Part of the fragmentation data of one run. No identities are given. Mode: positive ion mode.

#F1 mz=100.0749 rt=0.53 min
Dominant: 100.075
Minor: 80.975

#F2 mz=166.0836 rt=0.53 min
Dominant: 120.081
Intermediate: 166.086
Minor: 79.050,93.069,107.046,120.059,121.088,123.076,145.034,149.060

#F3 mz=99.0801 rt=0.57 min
Dominant: 80.973,99.079

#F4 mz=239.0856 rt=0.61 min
Dominant: 239.087
Minor: 81.033,86.098,97.057,98.977,101.059,135.014,137.019,149.098,169.910,178.086,181.050,192.104,193.040,195.066,201.077,210.060,222.080

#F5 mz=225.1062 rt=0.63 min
Dominant: 225.109
Intermediate: 134.026,135.073,136.038,145.030,174.054,197.136,206.067
Minor: 118.919,124.994,132.080,138.026,151.005,165.051,172.944,187.093,191.005,199.022

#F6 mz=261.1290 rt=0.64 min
Dominant: 261.131
Intermediate: 144.105
Minor: 102.056,123.082,126.089,133.085,139.086,155.068,178.049,178.115,179.028,186.166,187.002,188.117,199.144,202.061,215.094,216.074

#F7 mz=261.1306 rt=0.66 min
Dominant: 261.129
Intermediate: 146.997
Minor: 111.039,114.096,116.069,119.044,120.081,125.058,128.067,129.035,139.069,153.040,175.033,183.106,193.042,216.123,244.067,244.151

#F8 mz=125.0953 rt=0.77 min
Dominant: 125.095
Intermediate: 83.049,84.959,97.064,107.086,111.039,112.041
Minor: 99.081,101.058,113.024

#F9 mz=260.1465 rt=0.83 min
Dominant: 162.077,171.087,180.090
Intermediate: 119.049,125.096,136.047,142.973,143.110,153.077,158.075,163.079,168.088,199.062,199.088,210.030,217.052,218.067,241.033

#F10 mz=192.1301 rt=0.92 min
Dominant: 119.047
Intermediate: 132.972,151.070,179.066
Minor: 131.960,137.067,168.979,169.020,174.080,183.084

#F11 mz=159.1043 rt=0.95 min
Dominant: 141.090
Intermediate: 97.065,99.077
Minor: 79.057,81.065,95.081,113.096,117.935,123.082,127.049,142.090,151.057

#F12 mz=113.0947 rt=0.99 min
Dominant: 113.097
Intermediate: 85.074,96.081,111.036

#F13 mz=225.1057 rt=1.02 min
Dominant: 225.109
Minor: 79.057,84.046,121.093,126.052,139.054,150.052,161.013,179.780,180.098,181.058,182.055,195.964,206.119,207.065,207.097,216.119,222.979

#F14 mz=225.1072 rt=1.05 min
Dominant: 225.109
Minor: 86.096,117.039,139.053,146.040,149.051,149.091,150.065,151.043,161.114,166.097,179.061,181.041,183.215,207.094,207.137,209.096,223.092

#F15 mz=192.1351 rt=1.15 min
Dominant: 192.137
Intermediate: 119.048
Minor: 91.055,120.053,124.007,149.097,155.106,156.070,163.084,165.053,165.125,168.977,174.999,175.059,187.031

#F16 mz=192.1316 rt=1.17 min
Dominant: 119.048
Intermediate: 119.077,120.043,123.967,133.099,139.101,149.984,154.055,155.103,168.028,170.073,171.049,172.073,189.047
Minor: 177.024

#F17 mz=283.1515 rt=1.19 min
Dominant: 283.150
Intermediate: 221.094
Minor: 95.043,99.039,100.039,113.080,116.068,138.026,139.032,151.062,153.013,188.071,199.080,207.103,225.080,244.075,245.979,281.131

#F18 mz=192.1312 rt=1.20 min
Dominant: 119.048
Minor: 99.080,102.093,111.041,113.023,126.951,132.000,135.039,150.013,164.109,168.985,169.086,174.045,175.103,175.144,183.031

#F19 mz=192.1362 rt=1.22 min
Dominant: 119.048,192.137
Minor: 91.067,111.080,120.049,129.049,151.062,153.016,159.077,163.025,164.110,173.062,179.020,181.046,185.059

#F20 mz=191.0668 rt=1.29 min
Dominant: 119.050,191.067
Intermediate: 81.066,99.041,100.077,112.056,118.043,119.022,128.988,133.026,149.140,155.001,155.029,167.957,168.056,179.038

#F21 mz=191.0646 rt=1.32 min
Dominant: 119.046,180.033,191.065
Intermediate: 77.036,91.053,99.042,100.898,115.956,132.984,161.065,163.074,165.059,175.023,189.041

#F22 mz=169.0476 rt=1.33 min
Dominant: 141.055,169.048
Intermediate: 126.030
Minor: 81.035,83.007,95.051,95.087,105.027,105.067,109.029,109.061,110.993,111.047,111.078,123.066,125.999,151.076,167.018

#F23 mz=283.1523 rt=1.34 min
Dominant: 283.152
Intermediate: 89.064,176.100,189.074
Minor: 83.084,101.067,121.066,126.054,132.101,133.087,183.058,191.084,208.020,221.142,255.053,257.117,261.070,266.133

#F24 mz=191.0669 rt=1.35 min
Dominant: 119.049,191.068
Intermediate: 112.035,144.005,150.060,158.034,165.047,173.077
Minor: 131.003,141.018,147.070,167.975,172.069

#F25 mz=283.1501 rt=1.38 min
Dominant: 283.152
Intermediate: 121.111,133.084,150.057,182.092
Minor: 119.085,127.073,167.069,169.047,178.080,180.082,192.071,204.140,220.098,233.080,264.982,265.144,281.134

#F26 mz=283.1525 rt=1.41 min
Dominant: 223.093,283.149
Intermediate: 95.049,210.074,239.057,257.082
Minor: 98.978,101.059,107.082,139.034,148.994,173.009,177.113,178.919,213.042,221.081,242.069,267.117

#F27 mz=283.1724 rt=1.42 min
Dominant: 115.038,133.090,165.019,165.066,166.036,171.084,183.086,198.085,211.096,219.119,223.093,229.100,253.088,265.068,265.122,267.084,275.078,281.142

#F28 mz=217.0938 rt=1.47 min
Dominant: 183.100
Intermediate: 135.082,139.076,144.092,155.104,158.996,165.092,170.153,179.048,191.044,198.110
Minor: 95.089,127.078,141.089,145.090,172.030,199.022,204.080

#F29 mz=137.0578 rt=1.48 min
Dominant: 137.059
Minor: 94.017,94.039,108.988,109.059,117.040,118.920,122.035,124.039,129.035

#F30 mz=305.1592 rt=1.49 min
Dominant: 137.058,305.155
Intermediate: 138.059
Minor: 122.032,123.043,139.068,155.033,181.075,185.117,213.091,220.076,237.030,266.129,269.191,273.133,274.042,287.137,303.139

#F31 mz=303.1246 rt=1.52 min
Dominant: 137.060
Intermediate: 181.056
Minor: 93.031,107.058,111.082,138.061,145.014,154.073,185.114,213.090,214.094,220.078,240.061,241.093,245.053,259.083,267.152,275.001

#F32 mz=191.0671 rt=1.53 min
Dominant: 119.049,191.066
Intermediate: 81.070,144.074,145.052,155.105,155.124,167.032,168.072,176.031
Minor: 95.047,173.025,179.043

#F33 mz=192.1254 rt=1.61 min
Dominant: 119.049
Intermediate: 119.086,132.019,173.038
Minor: 108.041,114.032,115.073,125.031,128.989,163.067,180.072

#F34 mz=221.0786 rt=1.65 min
Dominant: 221.079
Intermediate: 143.066,203.118
Minor: 99.044,104.083,123.080,128.011,167.049,178.133,181.049,185.105,195.093,200.005,202.060,205.090,206.178,212.064,215.070

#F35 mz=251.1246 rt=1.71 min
Dominant: 251.126
Minor: 85.065,119.085,125.061,136.929,143.110,144.081,145.021,176.102,178.023,180.078,187.060,223.057,229.074,232.067,232.116,234.136,240.049

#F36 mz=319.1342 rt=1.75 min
Dominant: 319.137
Minor: 100.048,129.056,132.100,143.069,167.068,185.052,187.087,191.069,226.083,235.042,259.029,261.131,263.093,265.145,283.186,303.142,310.062

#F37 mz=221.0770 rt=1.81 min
Dominant: 221.077
Intermediate: 137.058
Minor: 108.068,126.026,161.055,177.015,177.051,177.094,180.067,181.017,183.041,183.074,185.037,194.906,198.092,199.029,205.123,215.059

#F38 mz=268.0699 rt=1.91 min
Dominant: 83.023,119.087,121.068,157.048,161.004,171.068,175.110,177.005,193.077,201.060,208.071,222.163,226.104,229.061,249.035,249.082,249.166,251.131

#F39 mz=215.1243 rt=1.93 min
Dominant: 215.125
Minor: 97.064,109.103,111.079,116.068,124.019,128.116,140.043,157.084,165.006,168.069,170.029,179.114,181.118,195.030,198.050,199.100,200.007

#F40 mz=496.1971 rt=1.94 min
Dominant: 153.055,185.080
Intermediate: 133.049,139.037,154.060,167.071,209.080,251.125,267.114,281.135,307.117
Minor: 125.058,186.084,281.099,309.132,311.150,317.140,347.117

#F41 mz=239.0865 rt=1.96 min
Dominant: 239.088
Intermediate: 97.068,205.124,221.115,231.788
Minor: 81.068,83.009,94.043,95.052,138.040,151.113,173.132,175.127,177.083,195.140,201.095,220.070,221.085

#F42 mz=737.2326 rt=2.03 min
Dominant: 185.079,498.152
Intermediate: 211.054,219.014,351.100,499.154,517.125
Minor: 153.051,209.078,232.055,259.066,261.167,317.128,410.079,424.143,499.652,501.163,518.137

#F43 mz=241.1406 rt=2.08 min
Dominant: 241.143
Intermediate: 187.076
Minor: 87.072,115.076,123.076,133.103,135.098,145.103,149.007,160.988,165.053,165.093,197.049,207.135,212.095,219.039,223.093,225.092

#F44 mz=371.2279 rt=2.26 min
Dominant: 89.059,133.085,177.110,371.229
Intermediate: 327.203,369.134
Minor: 134.087,214.083,221.137,228.066,252.050,265.159,283.168,311.131,351.197,353.183,360.009,369.209

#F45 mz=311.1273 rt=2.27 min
Dominant: 211.074
Intermediate: 165.085,190.065,205.088,209.116,212.082,213.078,217.066,223.070,233.091,237.085,249.083,251.108,253.086,275.107,293.109,309.131,309.164

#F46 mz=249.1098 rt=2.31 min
Dominant: 249.111
Intermediate: 110.087,116.061,144.056,163.072,173.058,187.075,198.136
Minor: 111.058,133.067,133.106,136.085,144.087,156.055,161.060,173.091,207.142,208.093

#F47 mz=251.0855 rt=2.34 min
Dominant: 146.050,251.085
Intermediate: 109.102,111.045,135.084,145.090,150.098,152.071,153.090,157.070,165.125,171.000,174.066,193.087,233.091,234.020,234.114,234.188

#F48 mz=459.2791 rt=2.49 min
Dominant: 89.060,133.087,177.110,459.284
Intermediate: 137.058,178.113,265.167,325.166,327.197,371.228
Minor: 181.054,195.100,227.137,247.061,267.153,285.081,371.162,457.197

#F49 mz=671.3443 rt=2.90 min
Dominant: 671.346
Intermediate: 181.047,613.338
Minor: 131.050,167.070,182.062,243.105,265.138,307.144,309.165,325.159,329.138,343.091,349.130,351.175,383.199,485.207,669.324

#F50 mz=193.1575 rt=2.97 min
Dominant: 119.047,193.158
Intermediate: 79.052,95.087,109.099,119.084,121.098,123.085,135.115,151.108,165.137,175.140,181.102
Minor: 101.019,132.066,133.097,137.089,158.061

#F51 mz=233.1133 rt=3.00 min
Dominant: 233.112
Intermediate: 190.059,217.088
Minor: 93.020,122.055,133.102,139.101,145.063,166.057,175.112,175.144,180.078,189.082,201.122,213.093,216.068,216.090,217.034

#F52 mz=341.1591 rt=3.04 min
Dominant: 169.049,170.057
Intermediate: 141.053,155.033,171.061,181.047,291.119,339.177,339.216,341.158
Minor: 97.030,99.043,127.041,155.069,169.016,245.118,263.124,295.154

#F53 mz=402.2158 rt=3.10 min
Dominant: 103.041,133.085,193.124,234.116,239.123,249.078,367.207,370.126,371.126
Intermediate: 127.111,137.059,149.098,151.040,195.095,263.092,283.156,301.073,365.228

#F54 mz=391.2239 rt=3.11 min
Dominant: 89.060,102.072,109.065,133.065,149.095,155.103,177.114,181.041,192.078,221.138,283.179,389.201
Intermediate: 137.028,195.074,231.101,371.221,373.205,375.181

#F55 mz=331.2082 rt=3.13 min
Dominant: 331.209
Intermediate: 329.193
Minor: 84.049,125.094,141.091,147.114,155.108,181.049,223.143,241.043,249.109,250.077,254.093,275.163,277.183,279.165,301.075,329.088

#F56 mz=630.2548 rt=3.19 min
Dominant: 181.049,268.081,630.250
Intermediate: 124.038,137.056,182.052,250.067,253.145,265.145,286.096,343.102,627.329
Minor: 183.055,269.082,335.183,344.123,346.136,627.380

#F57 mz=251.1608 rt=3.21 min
Dominant: 251.163
Intermediate: 125.055,173.130,175.071,235.136,243.099,249.139
Minor: 95.088,99.041,111.047,132.008,143.109,149.079,154.037,191.102,212.032,220.029,221.093

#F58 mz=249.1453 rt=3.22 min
Dominant: 249.145
Minor: 81.069,99.043,107.048,112.986,119.087,120.080,135.079,147.114,165.041,168.103,171.076,174.058,193.108,207.142,210.039,219.100,236.142

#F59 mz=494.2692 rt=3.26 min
Dominant: 494.269
Intermediate: 491.261,491.762
Minor: 89.058,127.111,133.088,134.081,166.090,177.112,210.115,229.106,233.057,254.134,277.095,335.181,483.278,483.785,492.263

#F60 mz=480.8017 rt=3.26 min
Dominant: 89.061,133.087,166.090,177.111,479.254
Intermediate: 87.044,99.047,124.078,135.044,144.077,155.098,157.084,181.085,188.108,221.144,310.167,331.186,461.159
